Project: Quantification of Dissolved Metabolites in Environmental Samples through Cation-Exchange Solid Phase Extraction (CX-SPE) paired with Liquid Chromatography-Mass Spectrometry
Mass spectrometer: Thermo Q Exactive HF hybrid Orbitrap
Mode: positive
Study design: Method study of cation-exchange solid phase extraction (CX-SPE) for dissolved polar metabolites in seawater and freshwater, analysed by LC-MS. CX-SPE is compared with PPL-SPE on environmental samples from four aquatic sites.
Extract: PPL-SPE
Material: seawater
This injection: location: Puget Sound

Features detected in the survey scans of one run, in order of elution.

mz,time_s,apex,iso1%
458.024,38,3.4e4,-
229.199,38,2.7e4,-
314.179,38,2.6e4,-
127.061,38,2.4e4,-
335.978,38,2.3e4,-
503.123,39,5.7e4,-
313.996,39,5.2e4,-
349.994,39,1.8e4,-
75.094,39,1.7e4,-
214.180,39,1.6e4,-
219.047,40,1.9e4,-
308.197,40,1.6e4,-
154.122,41,1.6e4,-
64.016,42,5.8e4,-
82.945,42,2.7e4,-
170.117,42,2.3e4,-
140.118,42,1.6e4,-
133.063,43,5.2e4,-
329.279,43,4.5e4,-
151.086,43,4.1e4,-
137.071,43,2.4e4,-
177.113,43,1.9e4,-
410.374,43,1.9e4,-
115.076,43,1.8e4,-
226.211,43,1.8e4,-
257.165,43,1.8e4,-
199.049,43,1.5e4,-
113.060,44,2.1e4,-
124.039,45,2.3e4,-
467.146,46,2.8e4,-
215.103,46,1.6e4,-
131.162,47,2.4e4,-
145.985,47,1.6e4,-
126.077,48,3.7e4,-
166.086,48,2.2e4,-
212.257,48,1.5e4,-
244.133,49,3.1e4,-
335.978,49,2.7e4,-
243.149,49,2.5e4,-
578.274,49,2.5e4,-
392.191,49,2.0e4,-
422.202,49,2.0e4,-
251.223,49,1.9e4,-
273.253,49,1.9e4,-
170.027,49,1.9e4,-
149.060,49,1.9e4,-
406.203,49,1.8e4,-
384.978,49,1.7e4,-
695.144,49,1.7e4,-
262.144,50,2.4e4,-
247.166,50,2.1e4,-
493.326,50,1.6e4,-
164.136,50,1.6e4,-
165.102,51,4.6e4,-
150.112,51,2.4e4,-
182.190,51,1.8e4,-
101.035,51,1.5e4,-
212.164,51,1.5e4,-
230.118,51,1.5e4,-
178.986,53,2.2e4,-
164.093,53,1.6e4,-
164.067,53,1.5e4,-
412.390,54,4.9e4,-
475.297,54,3.8e4,-
227.318,54,2.2e4,-
717.126,54,2.1e4,-
432.388,54,1.7e4,-
116.037,54,1.6e4,-
439.210,54,1.5e4,-
420.120,55,8.0e4,-
456.027,55,6.7e4,-
286.249,55,3.8e4,-
401.248,55,3.8e4,-
208.170,55,2.8e4,-
151.032,55,2.1e4,-
108.045,55,1.9e4,-
217.089,55,1.9e4,-
209.013,55,1.8e4,-
294.133,55,1.7e4,-
288.144,55,1.6e4,-
218.211,55,1.9e4,-
105.034,55,1.6e4,-
94.045,56,1.9e4,-
167.118,56,1.9e4,-
127.050,56,1.8e4,-
96.058,56,1.7e4,-
131.081,56,1.6e4,-
156.138,56,1.5e4,-
65.027,57,5.2e4,-
316.320,57,1.7e4,-
344.228,57,1.6e4,-
678.996,58,2.9e4,-
180.159,59,2.6e4,-
279.159,59,1.9e4,-
261.160,59,1.5e4,-
132.056,60,2.5e4,-
234.185,60,2.0e4,-
120.056,60,1.8e4,-
370.186,60,1.6e4,-
220.169,61,2.0e4,-
113.046,61,1.9e4,-
164.118,61,1.8e4,-
251.223,61,1.6e4,-
126.077,62,3.7e4,-
656.252,62,3.6e4,-
398.994,62,2.4e4,-
256.263,62,2.3e4,-
145.097,62,2.0e4,-
163.123,62,1.8e4,-
175.098,63,2.4e4,-
227.311,64,2.0e4,-
153.066,65,1.9e4,-
352.321,65,1.9e4,-
179.035,65,1.8e4,-
292.014,66,6.0e4,-
397.973,66,5.6e4,-
493.327,66,2.0e4,-
245.095,66,1.9e4,-
164.093,66,1.7e4,-
354.050,66,1.5e4,-
413.987,67,7.7e4,-
505.221,67,4.4e4,-
289.248,67,2.6e4,-
152.118,67,1.9e4,-
371.327,67,1.9e4,-
105.034,67,1.8e4,-
422.202,67,1.7e4,-
131.118,67,1.6e4,-
310.310,67,1.6e4,-
211.169,67,1.5e4,-
425.178,68,3.2e4,-
180.102,68,2.8e4,-
313.143,68,2.1e4,-
273.253,68,1.9e4,-
217.089,68,1.7e4,-
349.994,68,1.7e4,-
212.897,69,2.4e4,-
257.165,69,2.1e4,-
406.056,69,2.1e4,-
230.117,69,1.9e4,-
245.194,69,1.9e4,-
89.035,69,1.8e4,-
111.075,69,1.8e4,-
394.233,69,1.7e4,-
721.506,70,6.0e4,-
318.300,70,2.1e4,-
251.054,70,1.9e4,-
275.103,70,1.9e4,-
219.047,70,1.5e4,-
230.248,71,5.7e4,-
590.064,71,5.5e4,-
226.122,71,2.6e4,-
381.109,71,2.4e4,-
167.154,71,2.0e4,-
194.129,71,2.0e4,-
140.986,71,1.9e4,-
150.091,71,1.9e4,-
439.211,71,1.7e4,-
680.994,71,1.7e4,-
242.284,71,1.7e4,-
286.212,71,1.6e4,-
312.040,71,1.6e4,-
88.022,71,1.6e4,-
162.009,72,7.9e4,-
492.324,72,6.2e4,-
424.186,72,5.8e4,-
370.962,72,5.4e4,-
241.155,72,5.0e4,-
355.934,72,4.6e4,-
474.144,72,2.3e4,-
149.014,72,2.1e4,-
212.164,72,1.9e4,-
382.200,72,1.9e4,-
314.017,72,1.6e4,-
209.013,72,1.6e4,-
169.097,72,1.6e4,-
353.936,72,8.5e4,-
708.510,72,2.8e4,-
252.048,72,2.2e4,-
251.985,72,2.2e4,-
240.142,72,2.2e4,-
255.207,72,2.0e4,-
89.060,72,2.0e4,-
198.112,72,1.8e4,-
369.101,72,1.8e4,-
316.321,72,1.7e4,-
289.176,72,1.6e4,-
88.059,72,1.5e4,-
695.144,72,1.5e4,-
213.094,73,1.1e5,-
120.066,73,2.2e4,-
578.273,73,2.2e4,-
227.303,73,2.1e4,-
369.134,73,1.9e4,-
216.066,73,1.9e4,-
245.095,73,1.7e4,-
82.049,73,1.7e4,-
681.482,73,1.6e4,-
210.185,74,2.0e4,-
202.108,74,1.5e4,-
